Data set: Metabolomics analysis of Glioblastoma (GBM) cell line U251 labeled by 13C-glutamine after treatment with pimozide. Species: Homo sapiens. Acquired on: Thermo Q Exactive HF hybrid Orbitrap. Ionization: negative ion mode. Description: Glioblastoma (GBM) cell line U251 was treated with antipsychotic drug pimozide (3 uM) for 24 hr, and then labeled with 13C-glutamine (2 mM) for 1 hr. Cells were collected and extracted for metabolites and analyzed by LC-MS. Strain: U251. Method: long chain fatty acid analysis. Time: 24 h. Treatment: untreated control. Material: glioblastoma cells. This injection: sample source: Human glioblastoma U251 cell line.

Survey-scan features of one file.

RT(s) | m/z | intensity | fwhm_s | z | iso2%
303 | 332.175 | 1.6e5 | 1 | - | -
303 | 387.029 | 1.2e5 | 1 | - | -
303 | 210.931 | 8.7e4 | 2 | - | -
303 | 273.979 | 8.1e4 | 6 | - | -
303 | 339.182 | 6.3e4 | 1 | 2 | -
303 | 259.963 | 6.1e4 | 10 | - | -
303 | 252.993 | 5.6e4 | 5 | - | -
303 | 248.081 | 1.3e5 | 2 | - | -
303 | 287.995 | 8.3e4 | 5 | - | -
303 | 265.148 | 2.0e5 | 1 | 1 | -
303 | 316.980 | 1.9e5 | 1 | - | -
303 | 305.083 | 1.1e5 | 1 | - | -
303 | 213.056 | 1.1e5 | 1 | - | -
303 | 293.179 | 9.5e4 | 1 | - | -
303 | 229.051 | 7.9e4 | 1 | - | -
303 | 318.975 | 7.5e4 | 1 | - | -
303 | 304.959 | 7.3e4 | 2 | - | -
303 | 225.934 | 6.0e4 | 2 | - | -
303 | 309.174 | 5.7e4 | 1 | - | -
303 | 281.249 | 2.5e5 | 5 | 1 | -
303 | 222.956 | 2.1e5 | 2 | - | -
303 | 253.218 | 1.8e5 | 4 | 1 | -
303 | 396.922 | 1.7e5 | 1 | 1 | 55
303 | 227.202 | 1.6e5 | 2 | 1 | -
303 | 188.972 | 1.3e5 | 24 | - | -
303 | 394.923 | 1.3e5 | 1 | - | -
303 | 187.943 | 1.3e5 | 3 | - | -
303 | 410.938 | 1.2e5 | 1 | - | -
303 | 238.969 | 1.2e5 | 2 | - | -
303 | 408.940 | 1.1e5 | 1 | - | -
303 | 241.218 | 1.0e5 | 2 | - | -
303 | 365.920 | 9.4e4 | 2 | - | -
303 | 382.906 | 9.4e4 | 1 | - | -
303 | 231.980 | 9.1e4 | 2 | - | -
303 | 351.904 | 8.1e4 | 2 | - | -
303 | 412.934 | 7.9e4 | 1 | - | -
303 | 380.906 | 7.7e4 | 1 | - | -
303 | 212.911 | 7.6e4 | 2 | - | -
303 | 200.962 | 6.2e4 | 3 | - | -
303 | 207.008 | 6.1e4 | 51 | - | -
303 | 279.233 | 5.8e4 | 1 | - | -
303 | 183.006 | 5.8e4 | 6 | - | -
303 | 384.902 | 5.7e4 | 1 | - | -
303 | 199.171 | 5.5e4 | 12 | - | -
303 | 352.912 | 5.1e4 | 2 | - | -
303 | 204.945 | 3.0e5 | 8 | - | -
303 | 263.958 | 2.2e5 | 38 | 1 | -
303 | 251.129 | 1.4e5 | 3 | 1 | -
303 | 380.245 | 1.3e5 | 2 | 1 | -
303 | 230.979 | 1.1e5 | 3 | - | -
303 | 207.140 | 8.8e4 | 3 | - | -
303 | 216.965 | 7.7e4 | 5 | - | -
303 | 281.143 | 7.1e4 | 3 | - | -
303 | 211.919 | 6.7e4 | 4 | - | -
303 | 349.904 | 6.7e4 | 3 | - | -
303 | 206.945 | 6.0e4 | 4 | - | -
303 | 292.989 | 5.7e4 | 139 | - | -
303 | 363.919 | 5.6e4 | 2 | - | -
303 | 233.967 | 5.2e4 | 50 | - | -
303 | 241.108 | 5.0e4 | 149 | - | -
303 | 227.093 | 4.9e4 | 6 | - | -
303 | 189.958 | 9.6e4 | 60 | - | -
303 | 217.963 | 8.7e4 | 4 | - | -
303 | 247.983 | 7.9e4 | 64 | - | -
303 | 221.119 | 6.6e4 | 3 | - | -
303 | 257.140 | 6.2e4 | 4 | - | -
304 | 255.124 | 1.9e5 | 3 | - | -
304 | 192.990 | 5.7e4 | 146 | - | -
304 | 301.166 | 1.1e5 | 4 | 1 | -
304 | 227.129 | 8.1e4 | 11 | - | -
304 | 250.981 | 1.0e5 | 62 | - | -
304 | 207.932 | 9.2e4 | 8 | - | -
304 | 329.161 | 5.5e4 | 6 | - | -
304 | 215.129 | 9.3e4 | 6 | - | -
305 | 271.192 | 1.0e5 | 5 | - | -
305 | 207.968 | 1.3e5 | 62 | - | -
305 | 197.903 | 6.1e4 | 17 | - | -
306 | 269.140 | 2.5e5 | 7 | 1 | -
307 | 337.214 | 5.4e4 | 7 | - | -
308 | 199.135 | 1.9e5 | 17 | - | -
313 | 185.119 | 1.8e5 | 10 | 1 | -
313 | 311.150 | 1.2e5 | 9 | - | -
314 | 213.114 | 5.0e4 | 14 | - | -
316 | 431.229 | 2.4e5 | 6 | - | -
316 | 281.176 | 7.8e4 | 10 | 1 | -
317 | 432.233 | 5.7e4 | 5 | 1 | -
318 | 255.124 | 2.0e5 | 11 | 1 | -
321 | 608.322 | 9.4e4 | 18 | - | -
321 | 225.150 | 1.4e5 | 10 | - | -
328 | 237.114 | 1.5e5 | 9 | 1 | -
329 | 329.178 | 5.2e4 | 7 | - | -
332 | 187.135 | 2.6e5 | 6 | - | -
332 | 215.166 | 1.3e5 | 6 | 1 | -
333 | 279.127 | 5.6e4 | 10 | - | -
334 | 357.193 | 1.1e5 | 9 | - | -
334 | 215.129 | 6.3e4 | 10 | - | -
335 | 297.219 | 2.6e5 | 6 | 1 | -
335 | 285.126 | 1.4e5 | 9 | 1 | -
336 | 283.119 | 7.5e4 | 12 | - | -
338 | 708.869 | 1.0e5 | 3 | 2 | -
339 | 301.166 | 1.0e5 | 8 | - | -
339 | 209.155 | 6.6e4 | 11 | - | -
340 | 231.161 | 6.4e4 | 5 | - | -
340 | 193.088 | 2.2e5 | 7 | 1 | -
340 | 299.187 | 1.3e5 | 11 | 1 | -
342 | 243.161 | 1.5e5 | 6 | - | -
343 | 256.192 | 1.2e5 | 5 | 1 | -
343 | 281.143 | 5.2e4 | 7 | - | -
344 | 227.129 | 1.6e5 | 6 | - | -
347 | 359.257 | 5.8e4 | 5 | 1 | -
348 | 197.155 | 1.5e5 | 5 | 1 | -
348 | 373.272 | 1.2e5 | 6 | 1 | -
348 | 341.197 | 5.1e4 | 7 | - | -
349 | 346.235 | 3.3e5 | 5 | - | -
349 | 319.216 | 2.9e5 | 5 | - | -
349 | 321.213 | 8.8e4 | 5 | 1 | -
349 | 283.240 | 9.1e4 | 4 | - | -
349 | 326.246 | 1.4e5 | 4 | - | -
349 | 331.251 | 7.0e4 | 5 | - | -
349 | 397.233 | 6.6e4 | 5 | - | -
349 | 347.239 | 5.8e4 | 5 | - | -
349 | 320.220 | 5.1e4 | 4 | - | -
353 | 283.155 | 5.0e4 | 8 | - | -
354 | 271.154 | 4.9e4 | 17 | - | -
355 | 271.192 | 5.2e4 | 10 | - | -
356 | 211.037 | 6.1e4 | 8 | - | -
360 | 201.150 | 1.5e5 | 5 | 1 | -
360 | 219.103 | 1.3e5 | 8 | - | -
360 | 287.187 | 5.6e4 | 8 | - | -
362 | 243.160 | 8.9e4 | 5 | 1 | -
364 | 652.349 | 6.2e4 | 4 | - | -
369 | 255.106 | 1.2e5 | 10 | - | -
370 | 237.150 | 2.3e5 | 7 | 1 | -
371 | 303.028 | 5.3e4 | 9 | - | -
371 | 748.911 | 6.0e4 | 2 | 2 | -
371 | 373.954 | 9.8e4 | 5 | 1 | 45
372 | 383.982 | 1.5e5 | 5 | - | -
372 | 279.127 | 9.0e4 | 7 | - | -
372 | 397.998 | 7.7e4 | 4 | - | -
372 | 326.989 | 6.5e4 | 241 | - | -
372 | 192.112 | 5.8e4 | 6 | - | -
372 | 357.983 | 5.5e4 | 4 | - | -
372 | 285.065 | 9.7e4 | 4 | 1 | -
372 | 321.983 | 9.3e4 | 5 | - | -
372 | 281.142 | 5.0e4 | 6 | - | -
373 | 285.170 | 5.5e4 | 7 | - | -
373 | 229.181 | 1.9e5 | 4 | - | -
373 | 412.167 | 8.0e4 | 3 | 1 | -
374 | 207.139 | 8.1e4 | 6 | - | -
375 | 258.154 | 1.1e5 | 6 | 1 | -
376 | 457.245 | 1.2e5 | 4 | - | -
376 | 471.260 | 1.5e5 | 5 | 1 | -
377 | 223.101 | 5.5e4 | 6 | - | -
377 | 351.122 | 5.2e4 | 6 | - | -
377 | 353.070 | 2.0e5 | 7 | 1 | -
377 | 343.177 | 8.7e4 | 7 | 1 | -
377 | 372.044 | 6.2e4 | 6 | 1 | 45
377 | 321.132 | 3.2e5 | 7 | 1 | -
377 | 507.297 | 2.7e5 | 5 | 1 | 8
377 | 382.073 | 2.1e5 | 7 | 1 | -
377 | 218.989 | 8.4e4 | 76 | - | -
377 | 289.120 | 7.6e4 | 6 | - | -
377 | 356.073 | 5.0e4 | 6 | - | -
378 | 255.149 | 1.9e5 | 6 | - | -
378 | 393.062 | 5.0e4 | 6 | - | -
378 | 227.166 | 2.4e5 | 7 | - | -
378 | 335.148 | 1.5e5 | 7 | - | -
378 | 338.123 | 7.4e4 | 6 | - | -
378 | 287.187 | 6.5e4 | 7 | - | -
378 | 215.166 | 5.5e4 | 6 | - | -
379 | 193.088 | 4.9e4 | 21 | - | -
380 | 327.164 | 5.4e4 | 6 | - | -
380 | 445.186 | 6.5e4 | 7 | - | -
380 | 652.349 | 5.5e4 | 13 | - | -
381 | 431.170 | 5.8e4 | 7 | - | -
381 | 383.050 | 2.5e5 | 7 | 1 | 6
382 | 272.036 | 5.9e4 | 5 | 1 | -
382 | 451.318 | 9.9e4 | 5 | - | -
383 | 437.303 | 1.2e5 | 5 | - | -
383 | 454.293 | 8.0e4 | 5 | 1 | -
383 | 253.181 | 1.7e5 | 4 | 1 | -
383 | 285.207 | 1.6e5 | 7 | - | -
383 | 270.171 | 1.2e5 | 5 | 1 | -
384 | 367.182 | 9.9e4 | 3 | - | -
384 | 256.110 | 5.7e4 | 5 | - | -
385 | 380.245 | 1.8e5 | 4 | 1 | -
385 | 461.180 | 5.6e4 | 8 | - | -
385 | 447.165 | 6.5e4 | 9 | 1 | -
385 | 337.165 | 5.2e4 | 5 | - | -
385 | 201.150 | 5.2e4 | 6 | - | -
387 | 429.081 | 6.4e4 | 7 | 1 | -
387 | 251.166 | 6.1e4 | 7 | - | -
389 | 283.101 | 7.7e4 | 7 | - | -
390 | 185.083 | 2.2e5 | 7 | 1 | -
390 | 201.114 | 1.2e5 | 10 | - | -
391 | 253.181 | 1.4e5 | 4 | 1 | -
392 | 317.107 | 6.5e4 | 6 | - | -
392 | 265.143 | 9.0e4 | 4 | - | -
393 | 353.197 | 6.4e4 | 6 | - | -
393 | 237.150 | 1.3e5 | 6 | - | -
